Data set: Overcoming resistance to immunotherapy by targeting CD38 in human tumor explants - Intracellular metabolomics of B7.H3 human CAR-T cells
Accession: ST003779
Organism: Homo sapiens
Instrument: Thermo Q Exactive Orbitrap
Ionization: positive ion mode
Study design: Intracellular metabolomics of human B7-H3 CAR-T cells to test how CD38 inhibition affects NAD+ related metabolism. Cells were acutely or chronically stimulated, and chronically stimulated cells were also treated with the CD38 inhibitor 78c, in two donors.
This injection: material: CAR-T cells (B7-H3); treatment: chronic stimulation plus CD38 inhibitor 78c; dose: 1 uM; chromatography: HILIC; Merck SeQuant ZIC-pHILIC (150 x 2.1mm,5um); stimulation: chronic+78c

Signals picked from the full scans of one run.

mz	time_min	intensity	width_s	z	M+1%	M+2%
112.039	4.44	6.9e6	16	1	7	-
298.103	4.44	5.4e6	32	1	16	2
114.066	4.44	3.1e6	5	-	-	-
73.076	4.48	4.6e6	5	-	-	-
98.071	4.48	3.8e6	5	-	-	-
210.134	4.50	1.7e7	17	1	8	1
148.061	4.50	7.0e6	7	-	-	-
218.139	4.52	3.9e7	22	1	12	-
124.087	4.54	7.3e6	12	1	6	-
129.066	4.56	4.6e6	6	-	-	-
83.060	4.58	4.5e6	9	-	-	-
114.066	4.60	2.6e7	15	1	4	-
204.087	4.60	8.0e6	17	1	9	-
214.071	4.60	5.5e6	16	1	13	-
297.108	4.60	2.9e6	32	-	-	-
117.085	4.62	8.2e7	14	1	4	-
201.087	4.62	3.7e6	19	1	10	-
85.076	4.62	2.9e6	5	-	-	-
405.133	4.62	2.9e6	12	1	17	-
129.066	4.66	5.4e6	13	1	6	-
289.055	4.67	1.2e8	21	1	12	2
311.037	4.67	1.1e7	13	1	13	2
212.103	4.67	3.2e6	19	1	12	-
128.034	4.67	2.4e6	16	1	5	-
278.087	4.69	3.5e6	16	1	14	-
436.109	4.69	2.9e6	19	1	20	-
392.119	4.69	2.4e6	13	1	17	-
215.103	4.71	1.3e7	17	1	11	6
83.060	4.73	4.9e6	13	-	-	-
144.102	4.73	2.7e6	24	1	7	-
112.087	4.75	2.9e7	5	-	-	-
73.076	4.75	1.8e7	5	-	-	-
98.071	4.75	1.1e7	5	-	-	-
137.082	4.75	1.1e7	5	-	-	-
140.082	4.75	1.0e7	5	-	-	-
151.098	4.75	7.8e6	5	-	-	-
154.098	4.75	7.6e6	5	1	8	-
101.071	4.75	7.3e6	5	-	-	-
97.076	4.75	6.7e6	5	-	-	-
110.072	4.75	6.1e6	5	-	-	-
122.071	4.75	5.4e6	5	-	-	-
155.093	4.75	5.4e6	5	-	-	-
179.093	4.75	5.3e6	5	-	-	-
136.087	4.75	5.2e6	5	-	-	-
193.109	4.75	4.9e6	5	-	-	-
170.093	4.75	4.5e6	5	-	-	-
113.071	4.75	4.4e6	5	-	-	-
126.103	4.75	4.3e6	5	-	-	-
168.113	4.75	4.3e6	5	-	-	-
167.093	4.75	4.3e6	5	-	-	-
169.109	4.75	4.2e6	6	-	-	-
115.087	4.75	4.2e6	5	-	-	-
126.066	4.75	4.0e6	5	-	-	-
152.082	4.75	3.9e6	5	-	-	-
163.098	4.75	3.9e6	5	-	-	-
127.087	4.75	3.8e6	5	-	-	-
181.109	4.75	3.8e6	6	-	-	-
138.103	4.75	3.7e6	5	-	-	-
156.077	4.75	3.6e6	5	-	-	-
139.098	4.75	3.4e6	6	-	-	-
128.082	4.75	3.4e6	5	-	-	-
165.114	4.75	3.4e6	5	-	-	-
220.119	4.75	3.4e6	5	-	-	-
207.124	4.75	3.3e6	5	-	-	-
144.113	4.75	3.3e6	5	-	-	-
206.104	4.75	3.3e6	5	-	-	-
149.082	4.75	3.3e6	5	-	-	-
145.097	4.75	3.2e6	5	-	-	-
111.092	4.75	3.1e6	5	-	-	-
123.067	4.75	3.1e6	5	-	-	-
141.077	4.75	3.0e6	6	-	-	-
125.082	4.75	2.9e6	5	-	-	-
138.066	4.75	2.9e6	5	-	-	-
175.098	4.75	2.8e6	5	-	-	-
142.098	4.75	2.7e6	6	-	-	-
117.066	4.75	2.7e6	5	-	-	-
85.076	4.75	2.7e6	6	-	-	-
150.103	4.75	2.6e6	6	-	-	-
165.077	4.75	2.5e6	5	-	-	-
183.124	4.75	2.5e6	5	-	-	-
184.108	4.75	2.5e6	5	-	-	-
177.114	4.75	2.4e6	7	-	-	-
209.104	4.75	2.4e6	6	-	-	-
202.109	4.75	2.4e6	5	-	-	-
191.093	4.75	2.4e6	5	-	-	-
158.092	4.75	2.3e6	5	-	-	-
205.109	4.75	2.3e6	7	-	-	-
124.087	4.81	8.2e6	5	-	-	-
128.101	4.83	6.2e6	6	-	-	-
464.162	4.85	1.4e7	13	1	13	4
250.092	4.85	5.2e6	26	1	11	-
176.114	4.87	1.6e8	16	1	0	-
129.105	4.87	9.1e7	16	-	-	-
166.087	4.87	1.9e7	15	1	10	-
120.081	4.87	1.4e7	15	1	8	-
175.110	4.87	1.2e7	16	-	-	-
173.045	4.87	6.4e6	21	1	8	-
230.114	4.87	5.7e6	17	1	13	18
155.034	4.87	5.1e6	21	1	7	-
112.087	4.91	8.2e6	5	-	-	-
137.082	4.91	3.7e6	5	-	-	-
98.071	4.91	3.4e6	5	-	-	-
140.082	4.91	3.1e6	5	-	-	-
151.098	4.91	2.7e6	5	-	-	-
110.071	4.91	2.6e6	5	-	-	-
157.061	5.02	1.1e7	35	1	7	-
85.076	5.06	7.0e6	5	-	-	-
129.066	5.08	3.7e6	16	1	6	-
187.108	5.10	2.6e7	15	1	8	-
231.098	5.14	5.7e7	21	1	10	1
104.071	5.14	6.8e6	54	-	-	-
204.087	5.16	4.9e6	27	-	-	-
186.076	5.16	3.1e6	22	1	10	-
148.061	5.18	6.0e7	63	-	-	-
120.066	5.18	1.2e7	58	-	-	-
111.081	5.18	6.0e6	17	-	-	-
158.118	5.20	5.9e7	16	1	9	-
140.107	5.20	9.4e6	12	1	10	-
291.119	5.22	8.8e6	19	1	13	3
142.050	5.24	2.8e6	7	1	8	-
185.092	5.26	5.0e7	20	1	9	-
137.046	5.26	5.2e6	12	1	5	-
112.087	5.26	4.5e6	8	-	-	-
73.076	5.26	4.0e6	8	-	-	-
124.063	5.26	3.4e6	20	1	8	-
98.071	5.26	3.0e6	6	-	-	-
132.102	5.26	2.7e6	33	-	-	-
167.082	5.26	2.6e6	22	-	-	-
113.071	5.26	2.4e6	16	-	-	-
118.086	5.28	5.3e6	80	-	-	-
137.071	5.30	1.1e7	16	1	9	-
142.050	5.30	3.2e6	12	1	8	-
149.064	5.30	3.1e6	61	-	-	-
202.071	5.31	2.0e7	16	1	10	-
130.159	5.31	4.6e6	57	-	-	-
154.098	5.31	3.5e6	19	-	-	-
155.082	5.33	9.7e6	19	1	9	-
173.092	5.37	1.8e8	16	1	8	-
132.102	5.49	3.3e7	16	1	7	-
92.110	5.49	1.6e7	16	-	-	-
86.097	5.49	7.4e6	15	1	6	-
83.060	5.49	5.0e6	31	-	-	-
130.159	5.49	4.4e6	79	-	-	-
138.116	5.49	3.8e6	16	-	-	-
111.055	5.49	2.6e6	20	1	6	-
139.119	5.51	8.4e7	17	1	0	-
230.114	5.60	9.3e6	17	1	10	-
204.123	5.76	3.6e7	18	1	10	1
112.087	5.78	4.6e6	5	-	-	-
98.071	5.78	3.4e6	5	-	-	-
137.082	5.78	2.5e6	5	-	-	-
73.076	5.80	4.0e6	6	-	-	-
144.102	5.80	2.4e6	23	1	8	-
128.954	5.84	2.7e6	20	-	-	-
195.038	5.90	2.5e6	15	-	-	-
311.168	5.92	2.6e6	14	1	6	-
139.119	5.97	7.9e7	19	1	0	-
132.102	5.97	3.0e7	19	1	6	1
92.110	5.97	1.6e7	8	-	-	-
86.097	5.97	7.5e6	18	1	5	-
215.067	5.97	2.9e6	56	-	-	-
138.116	5.97	2.6e6	19	-	-	-
119.090	5.99	1.0e7	14	1	2	-
217.082	5.99	2.9e6	16	-	-	-
118.086	6.01	1.8e8	15	1	0	-
83.061	6.01	4.4e6	8	-	-	-
128.954	6.01	2.6e6	22	-	-	-
150.059	6.15	3.5e6	6	-	-	-
133.072	6.17	9.4e6	13	1	3	-
155.054	6.19	2.5e7	13	1	3	-
83.060	6.19	4.0e6	68	-	-	-
173.056	6.21	9.2e6	14	1	7	-
73.076	6.25	3.6e6	6	-	-	-
188.071	6.33	2.7e6	18	1	12	-
109.063	6.34	4.2e6	15	-	-	-
156.072	6.36	7.9e7	20	-	-	-
203.103	6.36	5.7e7	15	1	9	1
150.059	6.36	8.4e6	18	-	-	-
158.068	6.36	3.5e6	19	-	-	-
138.049	6.38	2.5e7	20	-	-	-
184.108	6.38	5.3e6	22	-	-	-
155.069	6.38	3.7e6	20	-	-	-
142.098	6.42	5.8e6	20	1	7	-
172.108	6.44	9.5e6	16	1	8	2
125.071	6.44	8.6e6	25	-	-	-
167.082	6.44	5.1e6	21	1	8	-
90.055	6.46	4.0e6	9	-	-	-
146.118	6.48	4.8e7	11	1	8	-
102.055	6.54	6.8e6	29	1	5	-
90.055	6.54	4.5e6	15	-	-	-
232.082	6.54	2.7e6	20	1	11	-
141.066	6.60	5.1e6	14	1	7	-
159.077	6.60	4.8e6	15	1	7	-
119.082	6.62	3.2e6	31	1	5	-
166.098	6.76	1.0e7	15	1	9	-
227.087	6.79	6.0e6	14	1	6	-
173.056	6.97	4.9e6	14	1	7	-
195.038	6.97	3.7e6	11	-	-	-
287.087	7.01	7.0e6	13	1	13	4
245.077	7.03	6.4e7	7	1	10	1
